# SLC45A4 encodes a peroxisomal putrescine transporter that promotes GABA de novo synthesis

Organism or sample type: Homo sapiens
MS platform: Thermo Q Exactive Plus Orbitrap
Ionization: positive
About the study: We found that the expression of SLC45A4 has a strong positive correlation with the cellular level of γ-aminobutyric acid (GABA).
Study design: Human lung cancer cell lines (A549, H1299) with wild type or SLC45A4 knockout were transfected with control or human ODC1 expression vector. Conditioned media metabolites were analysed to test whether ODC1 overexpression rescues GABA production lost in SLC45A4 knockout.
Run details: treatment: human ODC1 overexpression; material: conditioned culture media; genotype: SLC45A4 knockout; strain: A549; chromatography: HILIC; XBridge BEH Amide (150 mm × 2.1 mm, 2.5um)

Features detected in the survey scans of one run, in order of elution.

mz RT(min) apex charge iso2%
395.239 5.22 5.0e4 - -
91.055 5.22 4.9e4 - -
200.201 5.22 4.8e4 - -
371.252 5.22 4.7e4 - -
289.162 5.22 3.9e4 - -
368.254 5.22 3.9e4 - -
548.364 5.23 8.9e4 - -
226.034 5.23 8.7e4 - -
459.304 5.23 8.6e4 2 -
503.330 5.23 7.9e4 - -
724.469 5.23 4.6e4 - -
332.183 5.24 4.2e4 - -
179.128 5.24 4.0e4 - -
147.044 5.24 3.9e4 - -
123.044 5.24 8.6e4 - -
169.170 5.24 5.7e4 - -
328.212 5.25 9.8e4 - -
101.071 5.25 1.8e5 - -
219.134 5.25 1.3e5 - -
138.055 5.25 1.3e5 - -
193.002 5.25 1.2e5 - -
393.265 5.25 7.3e4 - -
207.018 5.25 6.6e4 - -
208.935 5.25 5.9e4 - -
214.983 5.25 5.2e4 - -
241.116 5.25 5.1e4 - -
174.149 5.25 4.4e4 - -
209.129 5.25 4.2e4 - -
119.049 5.25 4.2e4 - -
263.160 5.26 1.4e5 - -
297.217 5.26 1.3e5 - -
520.333 5.26 1.0e5 - -
351.213 5.26 7.6e4 - -
344.207 5.26 6.3e4 - -
608.386 5.26 5.9e4 - -
178.986 5.26 5.8e4 - -
267.180 5.26 4.4e4 - -
200.968 5.26 4.0e4 - -
437.792 5.26 3.8e4 - -
564.360 5.27 8.2e4 - -
